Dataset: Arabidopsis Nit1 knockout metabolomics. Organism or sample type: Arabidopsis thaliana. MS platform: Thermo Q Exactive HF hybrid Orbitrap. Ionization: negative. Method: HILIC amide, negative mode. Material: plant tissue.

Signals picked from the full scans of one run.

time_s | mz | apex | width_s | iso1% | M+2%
478 | 193.0711 | 1.3e6 | 5 | 11 | -
478 | 294.0445 | 1.2e6 | 8 | - | -
478 | 345.1039 | 9.1e5 | 3 | 8 | -
478 | 85.0281 | 5.8e5 | 4 | - | -
478 | 277.0543 | 5.0e5 | 8 | - | -
478 | 113.0231 | 3.6e5 | 3 | - | -
478 | 158.0450 | 3.5e5 | 3 | - | -
478 | 360.1147 | 3.4e5 | 4 | - | -
478 | 163.0603 | 3.6e6 | 3 | 8 | -
478 | 130.0499 | 3.6e6 | 2 | 7 | -
478 | 188.0558 | 1.1e6 | 4 | - | -
478 | 154.9977 | 1.0e6 | 3 | - | -
478 | 375.1147 | 9.3e5 | 4 | 9 | -
478 | 91.0580 | 9.1e5 | 4 | - | -
478 | 117.0181 | 8.0e5 | 4 | - | -
478 | 72.9917 | 7.9e5 | 5 | - | -
478 | 119.0338 | 7.6e5 | 6 | - | -
478 | 146.9650 | 6.5e5 | 6 | - | -
478 | 254.0153 | 5.4e5 | 4 | - | -
478 | 359.1197 | 5.3e5 | 3 | - | -
478 | 75.0074 | 4.9e5 | 6 | - | -
478 | 205.0713 | 4.4e5 | 4 | - | -
478 | 221.0486 | 3.9e5 | 3 | - | -
478 | 401.0937 | 3.7e5 | 5 | - | -
478 | 227.9971 | 2.9e5 | 2 | - | -
479 | 287.0523 | 2.0e6 | 3 | 16 | -
479 | 173.0084 | 1.4e6 | 3 | - | -
479 | 239.0593 | 1.0e6 | 4 | - | -
479 | 112.9845 | 9.5e5 | 20 | - | -
479 | 111.0188 | 6.3e5 | 3 | - | -
479 | 202.0718 | 4.7e5 | 3 | - | -
479 | 116.0059 | 7.4e5 | 4 | - | -
479 | 366.0676 | 6.8e5 | 2 | - | -
479 | 237.0435 | 5.3e5 | 4 | - | -
479 | 132.5920 | 3.0e5 | 2 | - | -
480 | 303.0723 | 3.1e6 | 2 | 13 | -
480 | 417.0797 | 8.4e5 | 3 | 26 | -
480 | 249.0616 | 6.1e5 | 5 | - | -
480 | 389.1303 | 5.4e5 | 6 | - | -
480 | 159.0291 | 4.1e5 | 4 | - | -
480 | 160.0606 | 1.2e6 | 2 | - | -
480 | 154.9647 | 3.6e5 | 2 | - | -
480 | 215.0230 | 3.5e5 | 2 | - | -
482 | 89.0231 | 1.1e6 | 7 | - | -
482 | 449.1515 | 7.5e5 | 4 | - | -
483 | 346.0992 | 3.8e6 | 2 | 11 | 2
483 | 128.0342 | 1.8e6 | 8 | - | -
483 | 493.1779 | 1.7e6 | 2 | 22 | -
483 | 101.0232 | 1.0e6 | 14 | 7 | -
483 | 159.0766 | 1.0e6 | 3 | - | -
483 | 110.9840 | 9.3e5 | 1 | - | -
483 | 341.0912 | 9.1e5 | 2 | 19 | -
483 | 475.1308 | 6.9e5 | 3 | 20 | -
483 | 146.0813 | 6.3e5 | 3 | - | -
483 | 307.0673 | 5.8e5 | 2 | - | -
483 | 251.0772 | 5.2e5 | 2 | - | -
483 | 319.0801 | 5.0e5 | 2 | - | -
483 | 111.0076 | 3.8e5 | 3 | - | -
483 | 247.0459 | 2.8e5 | 9 | - | -
483 | 129.0182 | 2.1e6 | 3 | - | -
483 | 78.9577 | 4.8e5 | 1 | - | -
483 | 233.0236 | 4.7e5 | 2 | - | -
483 | 255.0003 | 4.1e5 | 9 | - | -
483 | 332.0626 | 4.0e5 | 3 | - | -
484 | 395.0961 | 4.3e6 | 3 | 14 | 6
484 | 183.9736 | 4.9e5 | 2 | - | -
484 | 253.0388 | 3.2e5 | 7 | - | -
484 | 302.0730 | 1.5e6 | 4 | 9 | 18
484 | 88.0392 | 9.2e5 | 2 | - | -
485 | 351.0699 | 2.3e6 | 2 | 12 | 4
485 | 239.0771 | 1.6e6 | 3 | 9 | -
485 | 450.1552 | 3.6e5 | 3 | - | -
485 | 310.0571 | 2.7e6 | 2 | 15 | -
485 | 266.0671 | 5.8e5 | 2 | 19 | -
485 | 234.0805 | 3.5e5 | 3 | - | -
485 | 501.1022 | 3.4e5 | 2 | - | -
485 | 318.0942 | 2.7e5 | 2 | - | -
486 | 91.0024 | 1.9e6 | 8 | 3 | -
486 | 222.9776 | 1.5e6 | 4 | - | -
486 | 131.0339 | 5.9e5 | 3 | - | -
486 | 78.9577 | 2.0e6 | 3 | - | -
486 | 278.0343 | 3.2e5 | 2 | - | -
486 | 190.9509 | 2.8e5 | 4 | - | -
487 | 244.9597 | 4.7e5 | 5 | - | -
487 | 204.9984 | 3.5e5 | 2 | - | -
487 | 250.0392 | 3.0e5 | 4 | - | -
487 | 356.9526 | 3.2e5 | 5 | - | -
488 | 173.0924 | 2.4e6 | 2 | 6 | -
488 | 78.9578 | 1.9e6 | 4 | - | -
488 | 295.1036 | 1.6e6 | 2 | 12 | -
488 | 133.0072 | 1.0e6 | 4 | - | -
488 | 347.0386 | 9.3e5 | 5 | 12 | -
488 | 163.0240 | 8.4e5 | 6 | - | -
488 | 419.1410 | 7.8e5 | 3 | 19 | -
488 | 184.0244 | 7.8e5 | 9 | - | -
488 | 233.0776 | 5.6e5 | 3 | - | -
488 | 389.1307 | 4.6e5 | 3 | - | -
488 | 252.0256 | 4.6e5 | 3 | - | -
488 | 156.0294 | 4.2e5 | 7 | - | -
488 | 345.1040 | 4.0e5 | 3 | - | -
488 | 402.1619 | 3.6e5 | 2 | - | -
488 | 186.0377 | 3.6e5 | 6 | - | -
488 | 129.0183 | 2.5e6 | 6 | 7 | -
488 | 103.0025 | 1.2e6 | 4 | - | -
488 | 133.0191 | 1.1e6 | 4 | - | -
488 | 72.9918 | 1.1e6 | 2 | - | -
488 | 133.0084 | 9.3e5 | 6 | - | -
488 | 204.0873 | 8.6e5 | 3 | - | -
488 | 132.9861 | 8.4e5 | 4 | - | -
488 | 230.0433 | 7.9e5 | 3 | - | -
488 | 259.0913 | 7.8e5 | 4 | 7 | -
488 | 192.0225 | 7.5e5 | 5 | - | -
488 | 395.1195 | 7.0e5 | 2 | 11 | -
488 | 148.0322 | 6.3e5 | 7 | - | -
488 | 375.1146 | 5.6e5 | 4 | - | -
488 | 189.0035 | 5.4e5 | 3 | - | -
488 | 195.9624 | 4.9e5 | 5 | - | -
488 | 133.0055 | 4.7e5 | 4 | - | -
488 | 351.1301 | 4.4e5 | 3 | - | -
488 | 207.0142 | 4.1e5 | 2 | - | -
488 | 88.9868 | 4.0e5 | 4 | - | -
488 | 119.0469 | 3.8e5 | 3 | - | -
488 | 275.0654 | 3.5e5 | 2 | - | -
488 | 237.0616 | 3.2e5 | 4 | - | -
488 | 305.0451 | 2.8e5 | 5 | - | -
488 | 289.0203 | 2.8e5 | 4 | - | -
488 | 131.0339 | 1.9e6 | 4 | 7 | -
488 | 370.0994 | 1.4e6 | 2 | 18 | -
488 | 160.0607 | 1.3e6 | 2 | - | -
488 | 321.0587 | 7.9e5 | 5 | - | -
488 | 320.0542 | 7.7e5 | 2 | - | -
488 | 204.0509 | 5.7e5 | 2 | - | -
488 | 72.0078 | 5.5e5 | 3 | - | -
488 | 272.0183 | 5.3e5 | 2 | - | -
488 | 220.0645 | 3.9e5 | 2 | - | -
488 | 401.0942 | 3.2e5 | 4 | - | -
488 | 340.0889 | 2.9e5 | 2 | - | -
489 | 74.0234 | 3.7e6 | 2 | 2 | -
489 | 160.0243 | 2.1e6 | 2 | 7 | -
489 | 215.0228 | 1.2e6 | 4 | - | -
489 | 326.0731 | 4.6e5 | 2 | 33 | -
489 | 352.0524 | 3.4e5 | 2 | - | -
489 | 203.1033 | 3.4e5 | 2 | - | -
489 | 206.0853 | 2.9e5 | 2 | - | -
489 | 134.0167 | 3.3e6 | 3 | - | -
489 | 128.0342 | 1.8e6 | 2 | - | -
489 | 243.0622 | 1.4e6 | 5 | 12 | -
489 | 427.0734 | 4.2e5 | 7 | - | -
489 | 568.0843 | 2.9e5 | 2 | - | -
490 | 101.0232 | 2.8e6 | 3 | - | -
490 | 237.0074 | 4.9e5 | 5 | - | -
490 | 286.0571 | 4.3e5 | 2 | - | -
490 | 138.9696 | 4.6e6 | 2 | - | -
490 | 94.9796 | 8.8e5 | 2 | - | -
490 | 205.0350 | 8.5e5 | 3 | - | -
491 | 221.0300 | 4.0e5 | 2 | - | -
491 | 105.0181 | 6.7e5 | 5 | - | -
492 | 131.0339 | 1.0e6 | 3 | - | -
492 | 265.0567 | 5.0e5 | 3 | - | -
492 | 217.9915 | 2.9e5 | 6 | - | -
493 | 124.0063 | 3.0e6 | 2 | - | -
493 | 132.0656 | 2.0e6 | 2 | 6 | -
493 | 231.0985 | 1.3e6 | 5 | 12 | -
493 | 166.0171 | 2.3e6 | 2 | 4 | 6
493 | 204.0509 | 6.3e5 | 4 | - | -
494 | 160.0606 | 2.7e6 | 4 | 8 | -
494 | 128.0345 | 1.3e6 | 3 | - | -
495 | 188.0558 | 1.5e6 | 4 | 7 | -
495 | 300.0726 | 9.2e5 | 3 | 18 | -
495 | 256.0827 | 6.8e5 | 3 | - | -
495 | 271.0687 | 5.0e5 | 3 | - | -
495 | 122.0237 | 3.8e5 | 3 | - | -
496 | 255.0544 | 3.6e6 | 3 | 8 | 4
496 | 128.0342 | 2.0e6 | 9 | - | -
496 | 402.0891 | 1.7e6 | 2 | 11 | -
496 | 146.9650 | 9.8e5 | 3 | - | -
496 | 72.9917 | 7.4e5 | 4 | - | -
496 | 339.0932 | 7.1e5 | 2 | - | -
496 | 105.0181 | 6.7e5 | 3 | - | -
496 | 220.0460 | 4.7e5 | 2 | - | -
496 | 335.0260 | 3.5e5 | 3 | - | -
496 | 385.0991 | 3.5e5 | 3 | - | -
496 | 531.1205 | 2.8e5 | 2 | - | -
496 | 207.0506 | 2.8e6 | 3 | 7 | -
496 | 131.0339 | 2.5e6 | 4 | 6 | -
496 | 193.0348 | 2.4e6 | 3 | 8 | -
496 | 74.0234 | 2.3e6 | 3 | - | -
496 | 173.0924 | 2.0e6 | 2 | 4 | -
496 | 163.0603 | 2.0e6 | 3 | 4 | -
496 | 71.0125 | 1.8e6 | 3 | - | -
496 | 175.0240 | 1.7e6 | 4 | 6 | -
496 | 89.0231 | 1.7e6 | 6 | 3 | -
496 | 312.0952 | 1.3e6 | 5 | - | -
496 | 174.0400 | 1.0e6 | 2 | - | -
496 | 154.9976 | 9.8e5 | 7 | - | -
496 | 337.0779 | 9.3e5 | 2 | 9 | -
496 | 237.0437 | 7.8e5 | 3 | - | -
496 | 254.0154 | 7.7e5 | 3 | - | -
496 | 290.0884 | 7.2e5 | 3 | 9 | -
496 | 232.9310 | 6.4e5 | 9 | 19 | -
496 | 353.0363 | 6.3e5 | 10 | - | -
496 | 175.0604 | 5.7e5 | 4 | - | -
496 | 321.0829 | 4.8e5 | 7 | - | -
496 | 236.0886 | 4.1e5 | 2 | - | -
496 | 117.0181 | 4.0e5 | 3 | - | -
496 | 271.0098 | 4.0e5 | 3 | - | -
496 | 113.0233 | 3.7e5 | 7 | - | -
496 | 239.0593 | 3.5e5 | 2 | - | -
496 | 376.1095 | 3.2e5 | 2 | - | -
496 | 308.0737 | 2.9e5 | 2 | - | -
497 | 233.0236 | 3.9e5 | 2 | - | -
497 | 245.0778 | 3.4e5 | 2 | - | -
497 | 245.1142 | 6.8e5 | 2 | - | -
498 | 453.1018 | 1.6e6 | 6 | 21 | 40
498 | 515.2093 | 5.4e5 | 2 | - | -
498 | 220.0646 | 3.3e5 | 3 | - | -
498 | 607.1740 | 4.3e5 | 2 | - | -
498 | 471.0761 | 3.0e5 | 2 | - | -
498 | 515.1621 | 9.1e5 | 3 | - | -
499 | 281.0879 | 1.6e6 | 3 | - | -
499 | 623.2051 | 7.1e5 | 3 | - | -
499 | 491.1622 | 3.8e6 | 3 | 21 | -
499 | 477.1476 | 3.7e6 | 3 | 19 | -
499 | 96.7783 | 3.3e6 | 3 | - | -
499 | 521.1726 | 2.9e6 | 3 | 20 | -
499 | 96.7803 | 1.8e6 | 3 | - | -
499 | 85.2769 | 1.1e6 | 3 | - | -
499 | 101.0259 | 1.1e6 | 3 | - | -
499 | 729.2317 | 1.0e6 | 3 | 28 | -
499 | 460.1675 | 8.4e5 | 3 | - | -
499 | 61.9862 | 8.0e5 | 4 | - | -
499 | 85.2786 | 6.4e5 | 3 | - | -
499 | 505.1781 | 6.1e5 | 3 | - | -
499 | 101.0280 | 5.6e5 | 3 | - | -
499 | 75.9144 | 5.4e5 | 3 | - | -
499 | 97.0292 | 4.9e5 | 3 | - | -
499 | 289.0568 | 4.2e5 | 2 | - | -
499 | 470.1516 | 3.3e5 | 4 | - | -
499 | 261.0727 | 3.2e5 | 3 | - | -
499 | 97.0312 | 2.9e5 | 3 | - | -
499 | 396.5920 | 2.9e5 | 3 | - | -
500 | 533.1364 | 4.7e6 | 5 | 23 | -
500 | 377.0858 | 4.4e6 | 4 | 12 | 30
500 | 311.0986 | 1.8e6 | 3 | 8 | -
500 | 129.0182 | 1.5e6 | 6 | - | -
500 | 549.1679 | 1.3e6 | 4 | 34 | -
500 | 577.1629 | 1.2e6 | 5 | 22 | -
500 | 431.1042 | 7.3e5 | 4 | - | -
500 | 663.2002 | 3.8e5 | 4 | - | -
500 | 209.0121 | 3.2e5 | 2 | - | -
500 | 160.0606 | 1.6e6 | 3 | - | -
500 | 502.1781 | 1.1e6 | 2 | 30 | -
500 | 236.0492 | 3.7e5 | 4 | - | -
500 | 489.1466 | 3.3e5 | 5 | - | -
501 | 187.9412 | 1.8e6 | 11 | - | -
501 | 274.0571 | 4.0e5 | 4 | - | -
501 | 229.9370 | 3.3e5 | 11 | - | -
501 | 588.1554 | 5.9e5 | 4 | 27 | -
501 | 219.0143 | 3.4e5 | 3 | - | -
502 | 345.0828 | 1.0e6 | 2 | - | -
502 | 192.0693 | 5.9e5 | 3 | - | -
502 | 385.0991 | 4.0e5 | 3 | - | -
503 | 174.0400 | 2.1e6 | 3 | 6 | -
503 | 226.0389 | 1.0e6 | 3 | - | -
503 | 218.0303 | 4.0e5 | 2 | - | -
503 | 224.0232 | 2.8e5 | 2 | - | -
503 | 359.1199 | 3.3e6 | 3 | 14 | 4
503 | 479.1623 | 5.4e5 | 5 | - | -
503 | 447.1359 | 5.2e5 | 4 | 20 | -
504 | 376.1099 | 3.2e6 | 5 | 12 | 4
504 | 91.0024 | 2.0e6 | 15 | - | -
504 | 217.0350 | 3.7e5 | 3 | - | -
504 | 145.0608 | 3.2e5 | 3 | - | -
504 | 531.2048 | 1.8e6 | 2 | 22 | 6
504 | 105.0181 | 9.5e5 | 3 | - | -
504 | 505.1417 | 4.7e5 | 5 | 17 | -
504 | 503.2099 | 4.2e5 | 2 | 25 | -
504 | 171.0767 | 3.5e5 | 3 | - | -
504 | 274.0659 | 3.2e5 | 2 | - | -
504 | 337.1144 | 3.0e5 | 5 | 11 | -
506 | 164.0378 | 5.7e5 | 3 | - | -
506 | 146.9649 | 4.3e5 | 3 | - | -
506 | 579.1790 | 5.8e5 | 2 | - | -
506 | 271.0097 | 4.9e5 | 3 | - | -
507 | 203.1032 | 9.9e5 | 3 | 7 | -
507 | 146.0576 | 6.9e5 | 1 | - | -
507 | 204.0509 | 4.6e5 | 6 | - | -
507 | 292.0674 | 4.5e5 | 3 | - | -
507 | 300.0573 | 4.5e5 | 2 | - | -
507 | 230.0392 | 4.3e5 | 2 | - | -
507 | 247.0935 | 3.1e5 | 4 | - | -
507 | 129.0182 | 3.4e6 | 6 | - | -
507 | 487.1784 | 3.2e6 | 3 | 17 | -
507 | 587.1603 | 2.0e6 | 2 | - | -
507 | 459.1835 | 1.3e6 | 4 | - | -
507 | 132.9856 | 1.1e6 | 4 | - | -
507 | 133.0081 | 1.1e6 | 5 | - | -
507 | 133.0174 | 1.0e6 | 6 | - | -
507 | 237.0437 | 8.8e5 | 4 | - | -
507 | 117.0181 | 8.3e5 | 6 | - | -
507 | 319.0912 | 6.9e5 | 2 | - | -
507 | 164.0708 | 6.9e5 | 2 | - | -
507 | 335.0623 | 4.5e5 | 4 | - | -
507 | 190.0715 | 4.2e5 | 2 | - | -
507 | 457.1681 | 3.3e5 | 2 | - | -
507 | 205.0350 | 3.0e5 | 4 | - | -
508 | 242.0798 | 2.1e6 | 4 | - | -
508 | 502.1468 | 7.2e5 | 2 | - | -
508 | 275.0885 | 6.3e5 | 3 | - | -
508 | 208.0575 | 6.0e5 | 3 | - | -
508 | 85.0282 | 5.7e5 | 3 | - | -
508 | 165.0314 | 5.7e5 | 2 | - | -
508 | 165.0007 | 5.5e5 | 5 | - | -
508 | 175.0604 | 5.4e5 | 2 | - | -
508 | 133.0204 | 4.9e5 | 4 | - | -
508 | 329.0872 | 4.6e5 | 4 | - | -
508 | 83.0126 | 2.9e5 | 2 | - | -
508 | 61.2604 | 1.7e6 | 3 | - | -
508 | 61.2614 | 8.7e5 | 3 | - | -
508 | 659.2679 | 4.6e5 | 2 | - | -
508 | 152.9948 | 4.2e5 | 3 | - | -
509 | 109.0395 | 3.2e6 | 2 | - | -
509 | 101.0708 | 2.2e6 | 2 | - | -
509 | 125.0346 | 1.8e6 | 2 | - | -
509 | 154.9975 | 1.1e6 | 3 | - | -
509 | 303.1047 | 9.6e5 | 3 | - | -
509 | 133.0419 | 9.3e5 | 5 | - | -
509 | 180.0587 | 7.3e5 | 4 | - | -
509 | 88.9867 | 6.3e5 | 3 | - | -
509 | 165.0791 | 4.6e5 | 4 | - | -
509 | 116.0341 | 4.1e6 | 2 | - | -
509 | 133.0190 | 1.1e6 | 5 | - | -
509 | 142.9492 | 1.1e6 | 4 | - | -
509 | 147.2181 | 9.7e5 | 3 | - | -
509 | 84.0442 | 8.7e5 | 3 | - | -
509 | 149.0860 | 5.6e5 | 2 | - | -
509 | 513.1463 | 5.0e5 | 12 | - | -
509 | 99.0550 | 4.5e5 | 2 | - | -
510 | 98.0235 | 1.7e6 | 2 | - | -
510 | 144.5815 | 1.0e6 | 2 | - | -
510 | 145.5420 | 8.9e5 | 2 | - | -
510 | 142.9511 | 7.1e5 | 3 | - | -
510 | 447.1386 | 3.4e5 | 3 | - | -
510 | 245.0339 | 3.1e6 | 3 | - | -
510 | 190.0350 | 3.0e6 | 4 | - | -
510 | 84.2691 | 1.8e6 | 3 | - | -
510 | 381.0789 | 1.5e6 | 2 | - | -
510 | 84.2707 | 8.9e5 | 3 | - | -
510 | 436.0863 | 5.7e5 | 3 | - | -
510 | 213.0489 | 4.4e5 | 6 | - | -
511 | 187.0718 | 4.4e6 | 3 | 7 | -
511 | 432.1501 | 1.1e6 | 3 | - | -
511 | 232.9792 | 3.7e5 | 3 | - | -
511 | 105.0374 | 5.2e5 | 3 | - | -
511 | 608.2052 | 2.7e5 | 2 | - | -
512 | 91.0024 | 1.7e6 | 3 | - | -
512 | 359.1199 | 3.1e5 | 3 | - | -
512 | 129.0182 | 4.3e6 | 10 | - | -
512 | 221.0299 | 3.7e6 | 4 | 8 | -
512 | 163.0239 | 2.0e6 | 14 | - | -
512 | 115.0137 | 2.0e6 | 3 | - | -
512 | 241.0465 | 1.7e6 | 6 | 10 | -
512 | 341.0951 | 1.6e6 | 2 | - | -
512 | 421.0982 | 1.5e6 | 3 | 6 | -
512 | 209.0298 | 1.3e6 | 5 | - | -
512 | 367.0743 | 1.3e6 | 3 | - | -
512 | 366.0903 | 1.2e6 | 3 | - | -
512 | 158.0198 | 1.1e6 | 2 | - | -
512 | 176.0435 | 1.1e6 | 2 | - | -
512 | 118.9974 | 9.9e5 | 8 | - | -
512 | 75.0074 | 9.6e5 | 8 | - | -
512 | 225.0037 | 9.4e5 | 6 | - | -
512 | 385.1214 | 7.3e5 | 2 | - | -
512 | 145.0132 | 6.7e5 | 7 | - | -
512 | 233.0301 | 5.9e5 | 5 | - | -
512 | 343.9950 | 5.3e5 | 5 | - | -
512 | 371.1058 | 5.2e5 | 2 | - | -
512 | 87.7752 | 5.1e5 | 2 | - | -
512 | 291.0359 | 5.0e5 | 4 | - | -
512 | 231.0611 | 4.9e5 | 4 | - | -
512 | 291.0699 | 4.9e5 | 2 | - | -
512 | 489.1689 | 4.4e5 | 2 | - | -
512 | 363.0208 | 4.3e5 | 3 | - | -
512 | 367.0519 | 4.0e5 | 3 | - | -
512 | 273.0252 | 3.8e5 | 3 | - | -
512 | 98.0235 | 3.8e5 | 1 | - | -
512 | 276.0361 | 3.5e5 | 5 | - | -
512 | 274.0569 | 3.5e5 | 2 | - | -
512 | 204.0508 | 3.4e5 | 5 | - | -
512 | 355.1108 | 3.2e5 | 2 | - | -
512 | 167.0341 | 3.0e5 | 3 | - | -
512 | 289.0202 | 2.8e5 | 4 | - | -
512 | 227.0229 | 2.8e5 | 3 | - | -
513 | 221.0663 | 4.5e6 | 5 | 10 | -
513 | 373.0839 | 1.7e6 | 3 | - | -
513 | 238.0427 | 1.3e6 | 3 | - | -
513 | 111.0076 | 1.3e6 | 6 | - | -
513 | 131.0339 | 9.2e5 | 2 | - | -
513 | 517.1640 | 9.0e5 | 3 | 16 | -
513 | 133.0403 | 7.8e5 | 2 | 17 | -
